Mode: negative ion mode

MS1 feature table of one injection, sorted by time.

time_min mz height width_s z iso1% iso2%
4.01 248.933 4.0e1 7 - - -
4.01 310.771 3.2e1 6 - - -
4.03 811.096 3.2e1 6 - - -
4.03 246.929 3.1e1 10 - - -
4.05 250.932 3.9e1 8 - - -
4.05 362.704 3.8e1 9 - - -
4.05 137.002 2.6e1 10 - - -
4.05 202.886 2.2e1 8 - - -
4.05 218.823 2.0e1 6 - - -
4.05 163.886 1.4e1 5 - - -
4.05 509.615 1.4e1 6 - - -
4.06 298.780 2.6e1 13 - - -
4.06 220.820 2.2e1 6 - - -
4.06 140.894 2.0e1 13 - - -
4.06 737.974 1.9e1 4 - - -
4.06 166.886 1.8e1 11 - - -
4.08 148.895 2.2e1 11 - - -
4.08 270.859 2.0e1 8 - - -
4.08 188.883 1.8e1 9 - - -
4.08 452.662 1.8e1 4 - - -
4.12 362.720 3.3e1 6 - - -
4.12 142.892 1.8e1 9 - - -
4.15 812.939 1.6e1 8 - - -
4.17 144.890 3.1e1 13 - - -
4.18 240.855 3.6e1 8 - - -
4.18 143.894 3.3e1 12 - - -
4.20 238.858 2.4e1 16 - - -
4.22 898.915 3.2e1 7 - - -
4.22 711.050 2.9e1 9 - - -
4.27 246.931 2.7e1 8 - - -
4.29 202.883 1.9e1 8 - - -
4.30 234.863 1.6e1 7 - - -
4.32 236.861 2.3e1 8 - - -
4.32 188.883 2.2e1 8 - - -
4.34 250.933 3.4e1 12 - - -
4.34 301.780 3.2e1 7 - - -
4.35 137.005 2.9e1 7 - - -
4.35 143.895 2.7e1 6 - - -
4.35 246.925 2.7e1 6 - - -
4.35 270.856 2.4e1 8 - - -
4.37 300.781 3.9e1 8 - - -
4.37 248.930 3.4e1 4 - - -
4.37 144.893 3.2e1 9 - - -
4.42 703.906 3.9e1 7 - - -
4.47 675.858 4.1e1 8 - - -
4.47 538.975 3.5e1 6 - - -
4.52 250.935 3.2e1 6 - - -
4.52 237.863 1.5e1 13 - - -
4.54 448.677 3.2e1 6 - - -
4.54 166.884 1.7e1 19 - - -
4.56 246.851 2.4e1 8 - - -
4.56 234.864 1.3e1 7 - - -
4.57 214.824 1.5e1 6 - - -
4.59 163.883 2.2e1 22 - - -
4.59 217.824 1.8e1 16 - - -
4.61 303.779 3.4e1 13 - - -
4.61 867.912 3.0e1 7 - - -
4.63 137.002 2.4e1 20 - - -
4.63 190.882 2.3e1 20 - - -
4.63 145.895 1.7e1 11 - - -
4.64 793.955 3.9e1 5 - - -
4.64 298.786 3.4e1 10 - - -
4.64 824.929 2.9e1 5 - - -
4.64 527.695 2.1e1 8 - - -
4.66 973.210 3.0e1 7 - - -
4.66 246.925 2.7e1 11 - - -
4.66 247.930 1.7e1 5 - - -
4.66 858.916 1.7e1 8 - - -
4.68 218.825 1.8e1 9 - - -
4.69 310.770 3.7e1 15 - - -
4.69 614.091 3.6e1 7 - - -
4.69 140.895 2.5e1 28 - - -
4.69 202.887 2.4e1 9 - - -
4.71 301.778 3.4e1 14 - - -
4.71 246.930 2.8e1 14 - - -
4.71 363.711 2.7e1 12 - - -
4.71 142.891 1.7e1 13 - - -
4.73 300.779 3.5e1 9 - - -
4.73 364.723 2.9e1 7 - - -
4.74 861.143 2.7e1 8 - - -
4.74 137.006 2.1e1 10 - - -
4.76 790.924 2.7e1 6 - - -
4.76 429.787 2.2e1 13 - - -
4.81 238.860 2.5e1 19 - - -
4.81 360.714 2.4e1 8 - - -
4.83 240.857 4.1e1 30 - - -
4.83 307.774 3.8e1 8 - - -
4.83 246.933 2.2e1 8 - - -
4.88 647.054 3.6e1 5 - - -
4.88 180.935 1.7e1 12 - - -
4.91 545.115 2.8e1 5 - - -
4.97 300.779 3.5e1 7 - - -
4.97 238.861 2.0e1 10 - - -
4.97 142.892 1.9e1 16 - - -
4.97 217.823 1.6e1 17 - - -
4.98 202.886 2.3e1 14 - - -
4.98 243.849 1.9e1 7 - - -
4.98 396.825 1.1e1 7 - - -
5.00 218.821 2.4e1 18 - - -
5.02 729.201 2.1e1 9 - - -
